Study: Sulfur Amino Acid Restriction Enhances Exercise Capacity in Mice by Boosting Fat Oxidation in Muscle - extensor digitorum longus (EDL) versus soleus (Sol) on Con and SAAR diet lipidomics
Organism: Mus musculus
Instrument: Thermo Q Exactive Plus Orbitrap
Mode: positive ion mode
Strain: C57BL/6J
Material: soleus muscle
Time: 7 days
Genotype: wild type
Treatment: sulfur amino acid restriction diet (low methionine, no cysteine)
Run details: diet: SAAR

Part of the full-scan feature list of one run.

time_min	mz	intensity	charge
9.40	354.336	4.4e5	1
9.40	832.635	3.6e5	1
9.40	496.472	3.0e5	1
9.40	440.410	2.4e5	1
9.40	369.347	2.1e5	-
9.40	524.504	1.7e5	1
9.40	445.365	8.0e4	-
9.40	405.372	7.8e4	-
9.40	582.458	7.6e4	-
9.40	342.308	7.5e4	-
9.43	703.507	4.8e5	2
9.43	253.252	2.3e5	-
9.43	518.369	2.1e5	1
9.43	277.213	1.9e5	-
9.43	465.275	1.3e5	-
9.43	257.190	8.0e4	-
9.43	276.240	7.7e4	-
9.45	720.468	2.6e5	1
9.45	598.489	1.4e5	-
9.45	594.546	8.0e4	-
9.48	681.495	5.2e5	2
9.48	283.205	3.9e5	1
9.48	307.203	1.4e5	-
9.48	331.164	1.3e5	-
9.48	355.320	7.4e4	-
9.48	542.478	6.7e4	-
9.50	408.368	6.7e5	1
9.50	287.200	5.5e5	1
9.50	788.609	4.4e5	1
9.50	323.198	3.1e5	1
9.50	637.305	2.6e5	1
9.50	654.332	2.4e5	1
9.50	679.418	1.8e5	1
9.50	315.253	1.7e5	-
9.50	386.305	1.7e5	-
9.50	325.156	1.3e5	-
9.50	652.499	1.2e5	-
9.50	337.234	7.6e4	-
9.50	495.441	6.9e4	-
9.52	391.341	3.1e5	1
9.52	413.323	1.8e5	-
9.52	347.258	1.4e5	-
9.52	269.190	1.1e5	-
9.52	690.978	9.8e4	1
9.52	500.337	7.4e4	-
9.55	659.481	5.2e5	2
9.55	336.326	3.8e5	1
9.55	267.210	3.4e5	1
9.55	345.180	2.6e5	-
9.55	376.318	2.5e5	-
9.55	278.245	1.4e5	-
9.55	453.441	1.4e5	-
9.55	580.530	1.3e5	1
9.55	838.124	8.2e4	-
9.55	538.431	8.0e4	-
9.55	319.299	7.4e4	-
9.57	335.198	5.5e5	1
9.57	335.221	1.8e5	-
9.57	357.203	8.6e4	-
9.57	408.175	6.7e4	-
9.59	637.468	5.9e5	2
9.59	744.583	4.7e5	1
9.59	446.347	4.6e5	1
9.59	554.463	1.3e5	-
9.59	419.349	9.9e4	-
9.59	367.357	9.8e4	-
9.62	451.303	6.8e5	1
9.62	372.347	6.8e5	1
9.62	317.247	2.4e5	1
9.62	608.473	1.2e5	-
9.62	700.442	6.7e4	-
9.64	291.268	2.7e5	1
9.64	498.452	2.0e5	1
9.64	481.425	1.7e5	1
9.64	394.329	1.0e5	-
9.64	503.407	1.0e5	-
9.64	568.530	7.6e4	-
9.67	615.455	5.5e5	2
9.67	353.341	5.3e5	1
9.67	411.310	1.8e5	1
9.67	554.514	8.2e4	-
9.67	667.634	7.1e4	-
9.69	700.557	4.7e5	1
9.69	458.384	2.2e5	1
9.69	435.419	1.5e5	1
9.69	494.405	8.5e4	-
9.69	446.420	8.1e4	-
9.71	337.213	6.0e5	1
9.71	255.210	5.0e5	1
9.71	445.120	3.7e5	1
9.71	687.603	3.3e5	1
9.71	269.226	2.5e5	1
9.71	369.297	2.4e5	-
9.71	364.342	2.4e5	-
9.71	270.279	2.2e5	-
9.71	497.467	2.1e5	1
9.71	494.173	1.8e5	1
9.71	510.436	1.7e5	-
9.71	359.195	1.5e5	-
9.71	281.190	1.5e5	-
9.71	456.404	1.3e5	-
9.71	318.242	1.3e5	-
9.71	297.221	1.2e5	-
9.71	369.336	1.2e5	-
9.71	315.232	9.9e4	-
9.71	309.218	9.5e4	-
9.71	442.228	8.7e4	-
9.71	568.493	8.6e4	-
9.71	424.217	7.5e4	-
9.74	347.315	3.7e5	1
9.74	327.135	1.2e5	-
9.74	355.069	7.9e4	-
9.74	519.450	7.1e4	-
9.76	593.442	4.9e5	2
9.76	321.240	4.1e5	1
9.76	331.284	3.5e5	1
9.76	281.247	2.7e5	1
9.76	371.101	2.7e5	-
9.76	656.226	1.5e5	1
9.76	710.272	1.4e5	1
9.76	573.499	6.8e4	-
9.79	679.634	3.4e5	1
9.79	251.046	1.4e5	-
9.79	431.276	1.1e5	-
9.79	564.446	9.0e4	-
9.79	432.280	7.7e4	-
9.79	538.519	6.7e4	-
9.81	656.530	4.8e5	1
9.81	571.429	4.5e5	2
9.81	304.261	4.3e5	1
9.81	426.321	1.9e5	1
9.81	451.414	1.1e5	-
9.81	464.373	9.8e4	-
9.81	404.352	6.8e4	-
9.83	291.195	2.1e5	-
9.83	295.299	1.0e5	-
9.83	555.242	7.9e4	-
9.83	482.420	7.4e4	-
9.86	786.708	2.6e5	1
9.86	798.708	2.2e5	1
9.86	772.692	1.9e5	1
9.86	744.661	1.4e5	1
9.86	293.283	9.6e4	-
9.86	757.655	8.7e4	-
9.88	368.424	5.5e5	1
9.88	685.624	2.2e5	1
9.88	721.585	1.9e5	1
9.88	466.410	1.6e5	-
9.88	339.289	8.0e4	-
9.88	379.281	7.0e4	-
9.90	549.416	4.5e5	2
9.90	398.362	9.8e4	-
9.93	271.205	6.6e5	1
9.93	325.271	1.4e5	-
9.95	612.504	4.5e5	1
9.95	257.226	2.7e5	1
9.95	303.289	1.4e5	-
9.95	339.345	1.2e5	-
9.95	251.236	1.0e5	-
9.95	550.519	7.9e4	-
9.98	527.402	3.5e5	2
9.98	381.372	2.9e5	1
9.98	484.435	1.9e5	-
9.98	349.236	1.2e5	-
9.98	550.419	8.2e4	-
9.98	341.187	7.5e4	-
10.00	663.639	5.5e5	1
10.00	826.759	4.3e5	1
10.00	840.775	4.1e5	1
10.00	645.628	3.5e5	1
10.00	740.723	2.3e5	1
10.00	365.341	2.3e5	1
10.00	854.791	1.6e5	1
10.00	682.212	1.4e5	-
10.00	719.604	1.3e5	-
10.00	812.744	1.2e5	-
10.00	796.749	1.2e5	-
10.00	381.383	1.1e5	-
10.02	791.732	5.5e5	1
10.02	647.569	3.5e5	1
10.02	770.734	3.2e5	1
10.02	814.759	2.5e5	1
10.02	327.289	1.2e5	-
10.02	566.514	8.1e4	-
10.02	370.331	6.8e4	-
10.04	326.304	5.9e5	1
10.04	833.715	2.7e5	-
10.04	665.569	1.7e5	-
10.04	349.309	1.5e5	-
10.04	681.084	1.4e5	1
10.04	347.195	1.2e5	-
10.07	701.024	4.8e5	1
10.07	785.678	3.2e5	-
10.07	505.389	2.4e5	-
10.07	422.383	1.5e5	-
10.07	709.602	1.3e5	-
10.07	805.603	1.3e5	-
10.07	357.299	1.1e5	-
10.07	379.392	8.8e4	-
10.09	568.477	4.4e5	1
10.09	992.744	2.7e5	1
10.09	319.262	1.9e5	-
10.09	829.720	9.3e4	-
10.09	889.778	9.0e4	-
10.09	838.701	8.8e4	-
10.11	874.759	2.7e5	1
10.11	799.666	1.3e5	-
10.11	406.309	1.3e5	-
10.11	701.406	8.6e4	-
10.11	359.294	8.0e4	-
10.11	297.220	7.8e4	-
10.14	811.701	4.4e5	1
10.14	705.629	4.3e5	-
10.14	415.042	3.5e5	-
10.14	305.244	3.1e5	-
10.14	418.047	1.5e5	-
10.14	355.299	1.3e5	-
10.14	831.773	1.2e5	-
10.14	666.568	8.4e4	-
10.16	948.718	6.7e5	1
10.16	834.729	4.2e5	1
10.16	702.212	4.1e5	1
10.16	533.279	4.1e5	1
10.16	816.717	3.3e5	1
10.16	416.050	2.9e5	-
10.16	310.154	2.9e5	-
10.16	483.376	2.8e5	2
10.16	361.309	2.1e5	-
10.16	417.039	1.9e5	-
10.16	888.775	1.8e5	-
10.16	308.294	1.3e5	-
10.16	261.130	1.2e5	-
10.16	827.696	1.1e5	-
10.16	477.383	8.3e4	-
10.16	391.356	8.0e4	-
10.16	486.415	7.4e4	-
10.16	498.399	7.2e4	-
10.16	272.185	6.9e4	-
10.18	393.372	5.9e5	1
10.18	832.712	5.3e5	-
10.18	404.294	4.3e5	1
10.18	310.310	1.9e5	-
10.18	463.413	1.8e5	-
10.18	491.399	1.7e5	1
10.18	776.685	1.2e5	-
10.18	790.508	9.0e4	-
10.18	468.379	8.1e4	-
10.18	786.681	7.9e4	-
10.18	407.313	7.5e4	-
10.18	790.588	7.1e4	-
10.18	828.718	7.0e4	-
10.18	295.190	6.7e4	-
10.18	701.828	6.7e4	-
10.18	366.108	6.7e4	-
10.21	473.430	5.2e5	1
10.21	459.415	4.4e5	1
10.21	424.281	1.2e5	-
10.21	665.568	1.1e5	-
10.21	402.320	1.1e5	-
10.21	771.644	1.1e5	-
10.21	804.487	1.1e5	-
10.21	518.404	1.0e5	-
10.21	367.281	9.8e4	-
10.21	793.626	9.8e4	-
10.21	345.299	8.9e4	-
10.21	385.294	8.5e4	-
10.21	307.299	8.3e4	-
10.21	844.729	7.4e4	-
10.23	431.383	5.8e5	1
10.23	524.452	3.5e5	1
10.23	880.191	1.9e5	1
10.23	388.377	1.7e5	-
10.23	266.172	1.5e5	-
10.23	367.356	1.1e5	-
10.23	362.302	9.4e4	-
10.23	654.514	9.1e4	-
10.23	343.320	7.8e4	-
10.23	350.304	7.4e4	-
10.25	442.424	2.6e5	1
10.25	381.276	8.5e4	-
10.25	250.177	7.7e4	-
10.25	722.504	7.1e4	-
10.25	461.864	7.1e4	-
10.28	546.370	5.5e5	1
10.28	494.492	2.3e5	-
10.28	560.386	2.3e5	1
10.28	270.278	2.0e5	-
10.30	412.414	6.0e5	1
10.30	332.294	3.9e5	1
10.30	417.369	3.7e5	1
10.30	679.634	3.0e5	1
10.30	447.380	2.7e5	1
10.30	532.355	2.3e5	-
10.30	440.445	1.9e5	-
10.30	468.477	1.9e5	1
10.30	407.387	1.6e5	1
10.30	482.492	1.4e5	-
10.30	425.398	9.9e4	-
10.33	715.597	2.1e5	1
10.33	524.503	1.0e5	-
10.35	275.236	5.2e5	1
10.35	482.456	3.2e5	1
10.35	538.519	1.9e5	1
10.35	328.320	1.5e5	-
10.35	737.579	6.9e4	-
10.35	297.278	6.7e4	-
10.37	552.534	3.4e5	1
10.37	786.707	3.3e5	1
10.37	721.584	2.2e5	1
10.37	798.707	1.9e5	1
10.37	772.691	1.9e5	1
10.37	365.222	1.7e5	-
10.37	744.660	1.3e5	1
10.37	566.550	1.3e5	1
10.37	610.488	1.1e5	-
10.37	564.534	7.9e4	-
10.37	470.456	7.4e4	-
10.37	757.655	7.4e4	-
10.40	465.429	4.9e5	1
10.40	480.425	3.2e5	1
10.40	418.309	3.2e5	1
10.40	505.415	1.3e5	1
10.40	566.513	8.9e4	-
10.40	695.665	8.5e4	-
10.40	674.483	7.5e4	-
10.40	495.440	7.5e4	-
10.40	291.195	7.4e4	-
10.40	411.419	6.8e4	-
10.42	382.309	1.1e5	1
10.42	341.156	7.1e4	-
10.44	433.292	4.5e5	1
10.44	411.310	4.3e5	1
10.44	352.320	8.8e4	-
10.44	370.331	7.5e4	-
10.44	582.545	7.0e4	-
10.47	715.633	3.8e5	1
10.47	557.338	9.6e4	-
10.49	305.244	3.1e5	-
10.49	425.340	9.0e4	-
10.49	261.221	9.0e4	-
10.52	674.287	2.0e5	-
10.52	397.367	9.0e4	-
10.52	570.509	7.5e4	-
10.54	285.221	3.4e5	1
10.54	363.325	1.3e5	-
10.54	250.177	1.3e5	-
10.54	468.379	9.0e4	-
10.54	531.436	8.2e4	-
10.54	730.244	7.7e4	-
10.54	622.576	7.6e4	-
10.56	473.431	5.6e5	1
10.56	568.191	4.9e5	1
10.56	459.415	4.4e5	1
10.56	373.309	2.4e5	-
10.56	266.172	2.4e5	-
10.56	362.302	1.6e5	-
10.56	771.644	1.5e5	-
10.56	793.626	1.4e5	-
10.56	424.282	1.2e5	-
10.56	346.294	1.2e5	-
10.56	796.785	1.2e5	1
10.56	444.379	1.2e5	-
10.56	445.399	9.8e4	-
10.56	517.421	8.9e4	-
10.56	566.462	8.3e4	-
10.56	545.453	7.9e4	-
10.56	487.446	6.8e4	-
10.59	405.224	2.0e5	-
10.59	436.399	1.6e5	-
10.59	306.276	1.3e5	-
10.59	820.520	1.1e5	-
10.59	351.250	9.4e4	-
10.59	461.396	7.1e4	-
10.59	596.561	7.0e4	-
10.61	425.289	4.4e5	1
10.61	383.242	2.0e5	-
10.61	365.232	1.8e5	-
10.61	688.499	1.7e5	1
10.61	540.498	1.5e5	-
10.61	407.279	1.4e5	-
10.61	445.119	1.2e5	-
10.61	399.325	9.9e4	-
10.61	419.372	8.3e4	-
10.63	774.514	5.6e5	1
10.63	334.310	2.3e5	1
10.63	779.470	1.7e5	1
10.63	522.204	1.1e5	-
10.63	341.160	1.1e5	-
10.63	523.472	9.8e4	-
10.63	376.328	8.0e4	-
10.63	317.283	7.4e4	-
10.63	259.169	6.7e4	-
10.66	828.754	6.1e5	1
10.66	751.631	5.4e5	1
10.66	830.771	2.2e5	1
10.66	846.765	1.4e5	1
10.66	825.718	1.0e5	1
10.66	374.313	6.8e4	-
10.68	473.281	4.1e5	1
10.68	560.386	2.3e5	1
